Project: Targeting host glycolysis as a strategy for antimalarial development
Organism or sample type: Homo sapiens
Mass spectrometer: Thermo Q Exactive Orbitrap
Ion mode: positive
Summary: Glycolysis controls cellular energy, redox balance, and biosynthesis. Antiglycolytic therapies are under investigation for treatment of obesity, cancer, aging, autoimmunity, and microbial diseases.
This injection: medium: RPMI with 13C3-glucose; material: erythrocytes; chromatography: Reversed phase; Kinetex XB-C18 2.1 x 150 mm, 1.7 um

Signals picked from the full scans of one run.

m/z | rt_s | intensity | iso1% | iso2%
142.032 | 100 | 3.3e5 | - | -
68.352 | 100 | 2.5e5 | - | -
179.049 | 101 | 2.6e6 | - | -
290.135 | 101 | 2.5e6 | 10 | -
330.073 | 101 | 2.0e6 | - | -
188.071 | 101 | 7.2e5 | 11 | -
291.065 | 101 | 5.2e5 | - | -
653.122 | 101 | 4.4e5 | - | -
245.059 | 101 | 3.2e5 | - | -
668.086 | 101 | 2.8e5 | - | -
79.022 | 101 | 1.3e9 | - | -
81.018 | 101 | 7.9e7 | - | -
132.102 | 101 | 3.4e7 | 6 | -
86.097 | 101 | 1.4e7 | 6 | -
91.022 | 101 | 6.2e5 | - | -
637.157 | 101 | 3.1e5 | 20 | -
122.060 | 102 | 2.6e5 | - | -
81.018 | 103 | 5.1e7 | - | -
79.022 | 103 | 1.0e9 | - | -
136.022 | 104 | 4.0e5 | - | -
320.091 | 105 | 6.0e6 | 13 | 3
191.048 | 105 | 5.3e5 | - | -
98.513 | 105 | 3.4e5 | - | -
114.092 | 105 | 2.4e6 | - | -
348.070 | 105 | 1.6e6 | 12 | -
241.154 | 105 | 5.7e5 | 13 | -
470.144 | 105 | 3.0e5 | - | -
342.073 | 105 | 2.9e5 | - | -
98.513 | 106 | 3.1e5 | - | -
120.528 | 106 | 3.4e5 | - | -
210.116 | 106 | 3.3e5 | - | -
79.022 | 108 | 1.3e9 | - | -
100.015 | 108 | 5.6e5 | - | -
114.092 | 108 | 2.1e6 | - | -
79.022 | 110 | 1.1e9 | - | -
74.061 | 110 | 1.2e7 | - | -
80.021 | 110 | 8.8e6 | - | -
114.092 | 111 | 2.4e6 | - | -
81.018 | 112 | 5.3e7 | - | -
274.092 | 112 | 9.1e5 | 13 | -
